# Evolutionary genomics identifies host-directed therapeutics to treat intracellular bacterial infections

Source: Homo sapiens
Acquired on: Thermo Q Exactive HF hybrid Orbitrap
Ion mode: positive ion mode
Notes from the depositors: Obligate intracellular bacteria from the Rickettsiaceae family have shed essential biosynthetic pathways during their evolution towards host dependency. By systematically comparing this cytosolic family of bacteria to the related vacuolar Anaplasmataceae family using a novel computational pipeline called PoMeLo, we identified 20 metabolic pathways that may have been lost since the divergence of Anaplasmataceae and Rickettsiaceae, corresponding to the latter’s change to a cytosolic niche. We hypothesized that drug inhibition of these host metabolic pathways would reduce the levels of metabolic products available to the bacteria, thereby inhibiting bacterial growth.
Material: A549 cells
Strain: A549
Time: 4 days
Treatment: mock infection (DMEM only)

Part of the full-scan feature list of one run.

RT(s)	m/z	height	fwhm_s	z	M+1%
715	968.9000	6.3e6	8	1	73
715	1088.9560	6.0e6	6	1	76
715	878.8543	3.5e6	6	1	64
715	1050.9388	2.3e6	8	1	84
715	802.7436	2.0e6	3	1	44
715	1114.9719	1.6e6	7	1	88
715	852.8379	1.1e6	5	1	81
715	991.8661	8.8e6	6	-	-
715	965.8510	6.5e6	6	-	-
715	1048.9256	1.0e6	19	1	103
716	246.7310	3.1e6	5	2	27
716	240.4776	1.7e6	5	-	-
716	1075.0157	8.4e5	5	-	-
716	1017.9592	4.1e6	5	-	-
717	1083.0045	9.1e6	6	1	84
717	246.7228	4.1e6	4	2	26
717	904.8719	3.6e6	5	1	70
717	246.9736	2.9e6	4	-	-
717	301.7973	2.7e6	3	-	-
717	240.2269	2.4e6	5	2	24
717	246.9817	2.2e6	5	-	-
717	687.6286	1.5e6	4	1	62
717	988.6721	1.1e6	3	1	70
717	1076.9555	1.0e6	7	-	-
717	962.5888	9.8e5	4	1	48
717	981.8243	9.5e5	5	1	72
717	575.5032	8.3e5	5	-	-
717	985.1261	8.2e5	4	-	-
717	1097.0200	8.9e6	7	1	80
717	240.2190	3.3e6	4	2	20
717	240.4698	2.2e6	4	-	-
717	253.2265	1.3e6	6	2	34
717	661.6133	1.1e6	5	-	-
717	639.6595	9.8e5	60	-	-
717	253.4774	8.8e5	6	-	-
718	1004.9573	7.5e6	4	1	66
718	992.8646	4.7e6	4	1	33
718	908.8640	4.0e6	3	1	66
718	930.8866	2.3e6	5	1	69
718	766.5813	1.4e6	61	-	-
718	253.2349	1.1e6	6	-	-
718	1007.8399	1.0e6	5	1	76
718	667.6906	9.5e5	17	-	-
718	1018.9709	7.4e6	4	1	80
718	751.5621	4.7e6	82	-	-
718	966.8500	3.8e6	6	1	37
718	301.7876	2.7e6	2	-	-
718	939.8359	1.7e6	5	1	54
718	1017.8824	2.8e6	8	1	52
718	565.5676	1.9e6	27	1	43
718	538.5388	9.9e5	6	-	-
719	1006.9149	1.8e6	3	1	76
719	956.9015	1.4e6	6	1	73
720	750.5589	8.4e6	83	-	-
720	1043.8978	1.2e6	4	-	-
720	681.4838	1.2e6	58	-	-
720	1123.0358	3.2e6	5	-	-
720	982.9153	1.1e6	8	-	-
720	980.9043	9.1e5	4	1	62
721	1062.9405	9.4e6	15	1	78
721	1109.0199	2.4e6	7	1	88
721	1044.9290	2.1e6	3	1	86
721	638.6561	1.7e6	58	-	-
721	666.6874	1.6e6	51	-	-
721	1135.0356	1.5e6	5	1	72
721	624.6408	1.5e6	58	-	-
721	1149.0511	1.4e6	4	1	77
721	1005.8818	1.3e6	4	1	63
721	1239.0035	9.7e5	3	1	71
721	645.6183	9.2e5	4	1	61
721	1018.9144	6.7e6	3	1	78
721	988.9639	5.0e6	2	1	85
721	923.8395	2.4e6	4	1	74
721	1015.9834	1.6e6	2	-	-
721	936.9331	1.6e6	3	1	64
721	962.9483	5.3e6	2	1	70
721	976.9643	4.6e6	4	1	79
721	1028.9955	2.4e6	4	1	77
721	563.5400	2.3e6	3	1	44
721	897.8247	2.1e6	3	1	65
721	1124.0397	2.0e6	6	-	-
721	875.8425	1.8e6	3	1	61
721	979.8667	1.5e6	4	1	69
721	950.9476	9.7e5	3	1	89
721	949.8548	8.4e5	4	1	75
722	1026.9413	1.1e7	5	1	71
722	866.8537	9.1e6	3	1	60
722	1090.9692	8.0e6	5	1	81
722	1002.9802	6.8e6	4	1	64
722	619.6024	2.7e6	4	1	54
722	992.9015	2.2e6	2	1	76
722	593.5855	1.8e6	3	1	42
722	901.8578	1.6e6	4	1	70
722	591.5715	1.1e6	3	1	58
722	922.8787	9.8e5	3	1	54
722	1116.9854	3.6e6	4	1	72
722	647.6334	9.5e5	4	1	62
723	369.3515	1.1e7	3	1	32
723	970.9161	9.3e6	7	1	67
723	1046.9458	8.2e6	3	1	82
723	778.7435	5.0e6	3	1	62
723	1513.4379	4.4e6	2	1	124
723	1052.9567	4.3e6	4	1	76
723	1539.4541	2.6e6	2	1	106
723	1105.0307	2.4e6	3	1	104
723	1025.8847	1.9e6	2	1	37
723	752.5654	1.4e6	56	-	-
723	1078.9679	1.4e6	6	1	81
723	1143.0020	8.5e5	5	1	94
723	764.5745	9.0e6	77	-	-
723	1487.4219	2.6e6	3	1	124
723	752.7289	1.3e6	3	1	54
724	301.7886	3.0e6	4	-	-
724	247.2352	2.4e6	4	2	27
724	253.7392	2.3e6	3	2	31
724	253.9899	1.7e6	3	-	-
724	247.4860	1.7e6	4	-	-
725	993.8830	5.5e6	4	-	-
725	1019.8979	5.4e6	4	-	-
725	1111.0353	5.1e6	5	1	67
725	1125.0521	4.6e6	6	1	74
725	253.7307	3.6e6	4	2	29
725	253.9815	2.8e6	3	-	-
725	1241.0227	1.2e6	4	1	112
725	603.5354	1.2e6	4	-	-
725	715.6598	1.2e6	4	1	58
725	577.5196	1.1e6	4	-	-
725	488.4059	1.1e6	13	-	-
725	778.5897	1.0e6	27	-	-
725	1032.9876	1.1e7	3	1	82
725	247.2271	4.2e6	3	2	24
725	392.2278	3.9e6	130	-	-
725	247.4778	2.8e6	4	-	-
725	958.9185	2.2e6	4	1	68
725	906.8849	2.1e6	4	1	60
725	689.6448	1.0e6	5	-	-
725	936.8955	6.6e6	3	1	64
725	932.9032	3.8e6	4	1	68
725	436.2543	1.9e6	103	1	31
725	240.7234	1.4e6	3	-	-
725	240.9743	9.5e5	3	-	-
726	1034.9453	2.5e6	4	1	86
726	967.8678	2.3e6	4	1	50
726	419.3157	9.3e5	53	-	-
726	1006.9637	8.7e5	4	-	-
726	996.9307	9.5e6	9	1	69
726	1151.0666	1.9e6	4	1	84
727	1092.9848	1.1e7	4	1	75
727	1118.9991	4.8e6	4	1	63
727	1137.0520	1.7e6	4	1	94
727	520.5092	1.6e6	87	-	-
727	902.8173	1.5e6	17	-	-
727	984.9338	1.3e6	5	1	66
727	905.8353	9.4e5	14	-	-
727	1071.9309	8.5e5	2	-	-
727	1008.9342	3.5e6	3	1	75
727	647.6340	1.7e6	3	-	-
727	673.6489	1.3e6	2	1	35
728	1054.9710	5.0e6	5	1	79
728	1057.0330	3.0e6	3	1	88
728	951.8695	1.9e6	3	1	78
728	950.9108	1.8e6	3	1	49
728	1365.1457	1.5e6	2	1	104
728	929.8882	1.5e6	3	1	70
728	563.5402	1.4e6	3	1	32
728	992.9881	9.2e5	3	-	-
728	1007.8958	9.2e5	2	-	-
728	1281.0523	6.7e6	3	1	90
728	1031.0107	6.0e6	3	1	83
728	1004.9965	3.5e6	3	1	71
728	894.8854	3.1e6	3	1	64
728	675.6650	1.6e6	3	-	-
728	1145.0151	1.3e6	5	1	81
728	1351.1311	1.2e6	2	1	117
728	535.5086	1.1e6	4	1	41
728	925.8552	1.0e6	3	1	77
728	903.8737	8.9e5	3	1	53
729	765.5778	5.0e6	75	-	-
729	1074.9752	2.2e6	5	1	88
729	1080.9819	1.9e6	4	1	84
729	1133.0596	1.7e6	4	1	79
729	506.4209	8.3e5	41	-	-
729	1153.0829	2.4e6	5	1	79
729	904.8312	1.5e6	19	-	-
729	848.7701	1.0e6	18	-	-
729	566.5703	8.5e5	18	-	-
729	998.9464	1.1e7	6	1	69
729	1127.0667	1.0e7	3	1	75
729	1113.0515	9.5e6	3	1	79
729	1107.0485	2.7e6	3	1	98
729	1139.0673	2.4e6	4	1	80
729	1093.0275	2.1e6	2	-	-
729	537.5364	1.7e6	32	-	-
729	874.7850	1.1e6	11	-	-
729	260.7382	9.9e5	3	2	38
729	482.4054	9.5e5	48	-	-
729	1027.9029	9.4e5	3	1	66
730	960.9346	5.4e6	4	1	66
730	986.9521	2.2e6	4	1	73
730	254.2344	1.7e6	3	2	27
730	254.2430	1.5e6	3	2	28
730	254.4852	1.3e6	3	-	-
730	475.4146	1.2e6	16	-	-
730	254.4937	1.1e6	3	-	-
730	1413.2429	9.5e5	4	1	99
730	1440.2653	9.1e5	4	-	-
730	480.2806	8.5e5	53	-	-
730	548.5040	1.1e7	25	1	40
730	964.9262	7.7e6	3	1	69
730	780.7593	4.2e6	2	1	57
730	934.9177	3.7e6	4	1	69
730	877.8052	2.2e6	18	1	80
730	995.8984	1.5e6	3	-	-
730	1062.9741	1.3e6	5	1	73
730	806.7751	1.1e6	2	1	50
730	1569.5010	1.0e6	3	1	109
730	247.7307	9.2e5	3	-	-
730	1179.0981	8.5e5	5	1	98
731	1094.9994	8.2e6	5	1	72
731	1543.4846	7.5e6	2	1	123
731	225.2093	1.3e6	37	-	-
731	418.2800	1.1e6	45	-	-
731	400.2975	9.1e5	49	-	-
731	1121.0131	5.1e6	4	1	87
731	1036.9623	3.2e6	6	1	72
731	1082.9983	2.5e6	3	1	78
731	1012.9646	2.2e6	4	1	63
731	301.7965	1.5e6	5	-	-
731	1147.0257	1.4e6	5	1	65
731	850.7859	1.2e6	20	-	-
731	1439.2594	9.2e5	5	-	-
731	903.8203	8.9e5	18	-	-
731	331.0021	8.4e5	45	-	-
732	1056.9855	7.0e6	3	1	91
732	1046.0331	5.2e6	2	-	-
732	1085.0637	2.1e6	3	1	80
732	957.9212	1.7e6	3	-	-
732	978.9462	1.2e6	2	1	44
732	701.6809	1.1e6	3	1	57
732	1064.9926	1.1e6	6	1	81
732	313.1433	9.8e5	79	-	-
732	1059.0457	8.1e6	3	1	83
732	1004.9550	7.2e6	3	1	79
732	1033.0277	5.9e6	3	1	78
732	1076.9937	5.0e6	4	1	85
732	1020.0156	4.3e6	2	1	40
732	876.8015	3.3e6	21	-	-
732	979.9007	2.0e6	3	1	69
732	675.6649	1.9e6	3	1	56
732	563.5401	1.8e6	3	1	41
732	1415.2567	8.9e5	4	1	82
732	879.8197	8.9e5	16	-	-
733	922.9166	5.2e6	3	1	69
733	1263.1878	1.6e6	2	1	83
733	1441.2738	1.4e6	3	1	87
733	931.9045	1.4e6	2	-	-
733	953.8870	1.4e6	3	1	70
733	1141.0831	4.1e6	3	1	90
733	1123.0287	3.8e6	4	1	78
733	1167.0991	1.7e6	4	1	69
733	1181.1144	1.6e6	4	1	88
733	1135.0734	1.3e6	7	1	87
733	1111.0752	1.3e6	4	1	80
733	677.6800	1.2e6	3	1	51
733	1467.2913	9.2e5	4	1	88
734	1115.0672	5.0e6	4	1	85
734	1155.0986	4.7e6	3	1	85
734	988.9661	4.2e6	3	1	70
734	652.6719	1.3e6	64	-	-
734	1247.0873	1.1e6	3	1	76
734	1121.0603	1.0e6	2	1	82
734	1273.1040	9.8e5	3	1	92
734	1129.0826	5.1e6	3	1	79
734	962.9497	4.1e6	3	1	72
734	1103.0673	3.8e6	3	1	80
734	1090.0548	2.8e6	3	1	38
734	993.9596	1.9e6	2	-	-
734	492.4051	1.1e6	46	-	-
734	338.3417	1.0e6	34	-	-
734	1079.0072	3.7e6	6	1	68
734	1014.9823	1.6e6	4	1	79
734	391.2843	1.6e6	62	-	-
734	1149.0410	9.7e5	4	1	87
734	936.9334	9.6e5	3	1	63
734	301.7907	9.2e5	4	-	-
735	1040.9948	1.2e6	4	1	84
735	1111.0319	8.3e5	3	1	104
735	1085.0165	3.1e6	2	1	76
735	1058.9995	2.9e6	3	1	75
735	1074.0656	2.2e6	2	-	-
736	1028.9931	8.6e6	4	1	68
736	1047.0463	5.3e6	2	1	78
736	1087.0779	3.8e6	3	1	75
736	981.9189	1.4e6	2	1	72
736	478.3894	1.3e6	57	-	-
736	1113.0930	1.2e6	2	1	74
736	703.6965	1.1e6	3	1	52
736	959.9366	1.1e6	2	-	-
736	1105.0192	8.5e5	5	1	104
736	462.3064	8.4e5	39	1	25
736	950.9479	9.3e6	2	1	68
736	1125.0489	7.9e6	2	1	84
736	1061.0597	6.1e6	2	1	74
736	1331.2505	5.5e6	2	1	100
736	1055.0078	5.0e6	4	1	71
736	1183.1305	3.0e6	3	1	100
736	1169.1146	2.9e6	3	1	77
736	1035.0435	2.4e6	3	1	66
736	1021.0285	2.2e6	2	1	69
736	1081.0221	2.0e6	5	1	67
736	329.0051	1.6e6	65	-	-
736	1209.1472	1.1e6	3	1	73
736	230.1752	1.0e6	44	-	-
736	1195.1308	9.6e5	3	1	82
736	1275.1184	8.3e5	2	1	88
737	1157.1140	2.6e6	3	1	67
737	1143.0986	2.2e6	3	1	89
737	1016.9982	1.3e6	3	1	90
738	1113.0436	1.6e6	3	1	91
738	990.9816	1.5e6	3	1	76
738	1087.0314	1.4e6	2	1	76
739	1031.0094	5.4e6	3	1	76
739	1057.0237	2.2e6	4	1	71
739	1115.1095	1.4e6	3	1	72
739	1127.0663	7.9e6	3	1	79
739	1005.9985	3.9e6	3	1	37
739	979.9829	1.9e6	2	1	40
739	1089.0939	1.4e6	2	1	86
739	1211.1624	1.3e6	3	1	100
739	1197.1461	1.3e6	3	1	104
739	1153.0797	1.2e6	3	1	79
739	1075.0755	1.1e6	2	1	89
739	1102.0527	5.5e6	3	1	43
739	1399.3141	3.0e6	2	1	109
739	1185.1459	1.6e6	3	1	93
739	1171.1272	1.5e6	6	1	82
740	1076.0348	8.7e5	2	1	36
741	1059.0397	1.2e6	5	1	84
742	1130.0846	1.9e6	2	1	46
742	1156.1004	9.6e5	2	-	-
756	327.0080	1.6e6	80	-	-
757	228.1052	1.8e6	34	-	-
763	235.2382	9.2e5	5	1	14
764	353.1573	1.4e6	3	1	17
764	368.4253	1.2e6	3	1	24
764	397.1837	1.0e6	4	1	21
764	331.2095	9.3e5	3	1	15
765	226.9518	1.4e6	4	1	3
765	242.1210	9.2e5	3	1	8
765	245.2703	1.1e6	2	1	15
